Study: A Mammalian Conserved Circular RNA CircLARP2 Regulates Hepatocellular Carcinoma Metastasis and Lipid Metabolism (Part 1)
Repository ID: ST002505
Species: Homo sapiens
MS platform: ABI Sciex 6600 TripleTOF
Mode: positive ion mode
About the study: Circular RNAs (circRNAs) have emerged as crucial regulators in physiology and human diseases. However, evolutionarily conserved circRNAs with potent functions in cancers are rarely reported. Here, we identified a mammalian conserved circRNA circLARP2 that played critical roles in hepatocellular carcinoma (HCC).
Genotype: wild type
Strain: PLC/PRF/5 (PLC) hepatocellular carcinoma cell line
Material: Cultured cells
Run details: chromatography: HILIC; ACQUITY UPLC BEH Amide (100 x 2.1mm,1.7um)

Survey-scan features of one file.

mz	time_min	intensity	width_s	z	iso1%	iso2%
304.159	7.97	1.3e4	14	1	20	-
235.635	7.97	4.9e3	7	2	29	-
377.125	7.97	4.0e3	6	-	-	-
1151.530	7.97	3.0e3	4	-	-	-
470.259	7.97	2.9e3	6	-	-	-
869.644	7.97	2.4e3	4	-	-	-
419.187	7.97	2.0e3	4	-	-	-
192.032	7.98	4.6e3	29	-	-	-
200.067	7.98	3.6e3	14	-	-	-
70.065	7.98	2.6e3	19	-	-	-
189.134	7.98	2.4e3	17	-	-	-
760.929	7.98	2.0e3	8	-	-	-
171.074	7.98	1.8e3	5	-	-	-
391.055	7.99	6.5e3	6	1	26	-
1007.213	7.99	4.0e3	3	-	-	-
863.613	7.99	3.3e3	3	-	-	-
413.254	7.99	3.2e3	7	-	-	-
868.915	7.99	3.1e3	13	-	-	-
942.390	7.99	2.9e3	3	2	88	-
448.968	7.99	2.4e3	8	-	-	-
120.064	7.99	2.0e3	14	-	-	-
276.153	8.00	7.9e3	11	-	-	-
157.060	8.00	6.3e3	24	-	-	-
400.144	8.00	4.2e3	11	-	-	-
303.046	8.00	4.1e3	8	-	-	-
283.016	8.00	4.0e3	8	-	-	-
134.026	8.00	3.0e3	24	-	-	-
334.033	8.00	2.7e3	9	-	-	-
863.903	8.00	2.4e3	3	-	-	-
869.345	8.00	2.1e3	13	-	-	-
863.760	8.00	2.0e3	3	-	-	-
247.093	8.02	1.5e4	19	1	15	-
249.053	8.02	1.2e4	15	-	-	-
261.036	8.02	5.2e3	6	-	-	-
149.021	8.02	2.9e3	6	-	-	-
861.066	8.02	2.5e3	3	-	-	-
391.181	8.02	2.5e3	4	-	-	-
869.195	8.02	2.2e3	6	-	-	-
196.071	8.03	9.0e3	13	-	-	-
426.088	8.03	8.4e3	13	-	-	-
248.033	8.03	6.6e3	12	-	-	-
859.728	8.03	6.4e3	3	3	118	-
635.587	8.03	6.3e3	3	2	126	-
336.046	8.03	6.1e3	8	-	-	-
809.006	8.03	4.0e3	9	1	37	-
203.047	8.03	3.5e3	33	-	-	-
127.038	8.03	3.2e3	6	-	-	-
225.015	8.03	3.1e3	8	-	-	-
645.307	8.03	2.8e3	3	-	-	-
284.077	8.03	2.7e3	9	-	-	-
624.999	8.03	2.2e3	3	-	-	-
371.072	8.03	1.8e3	10	-	-	-
598.068	8.04	1.2e4	2	-	-	-
603.021	8.04	1.1e4	3	-	-	-
370.074	8.04	1.0e4	9	-	-	-
442.747	8.04	6.8e3	6	2	62	-
581.040	8.04	6.2e3	3	-	-	-
250.093	8.04	5.5e3	35	-	-	-
809.015	8.04	4.0e3	9	1	37	-
307.034	8.04	4.0e3	6	-	-	-
146.026	8.04	3.6e3	26	-	-	-
793.424	8.04	3.6e3	3	-	-	-
291.151	8.04	3.4e3	4	-	-	-
793.680	8.04	3.1e3	3	-	-	-
293.096	8.04	3.0e3	6	-	-	-
332.073	8.04	2.9e3	4	-	-	-
423.035	8.04	2.5e3	11	-	-	-
292.102	8.04	2.1e3	15	-	-	-
220.080	8.04	2.1e3	14	-	-	-
102.091	8.04	2.1e3	7	-	-	-
144.066	8.04	2.0e3	11	-	-	-
307.056	8.04	2.0e3	9	-	-	-
337.090	8.05	4.1e3	14	-	-	-
988.386	8.05	3.1e3	3	1	59	-
962.393	8.05	2.9e3	3	-	-	-
294.153	8.05	2.0e3	25	-	-	-
656.094	8.05	1.9e3	3	-	-	-
927.944	8.05	1.9e3	4	-	-	-
180.087	8.06	1.3e4	5	-	-	-
304.065	8.06	1.2e4	3	-	-	-
286.054	8.06	7.4e3	3	1	15	-
186.051	8.06	6.2e3	12	-	-	-
276.071	8.06	5.3e3	3	-	-	-
425.106	8.06	3.2e3	6	-	-	-
760.553	8.06	2.8e3	15	-	-	-
587.218	8.06	2.8e3	3	-	-	-
396.141	8.06	2.0e3	3	-	-	-
158.091	8.06	1.9e3	19	-	-	-
188.117	8.07	6.2e3	5	-	-	-
472.574	8.07	5.7e3	3	-	-	-
529.980	8.07	3.1e3	7	-	-	-
944.142	8.07	2.8e3	3	-	-	-
411.112	8.07	1.9e3	8	-	-	-
374.095	8.07	1.8e3	8	-	-	-
370.070	8.08	1.0e4	11	-	-	-
421.111	8.08	6.6e3	8	1	25	-
339.106	8.08	6.1e3	14	-	-	-
449.072	8.08	5.7e3	7	-	-	-
624.077	8.08	4.6e3	3	2	47	-
298.096	8.08	2.8e3	10	-	-	-
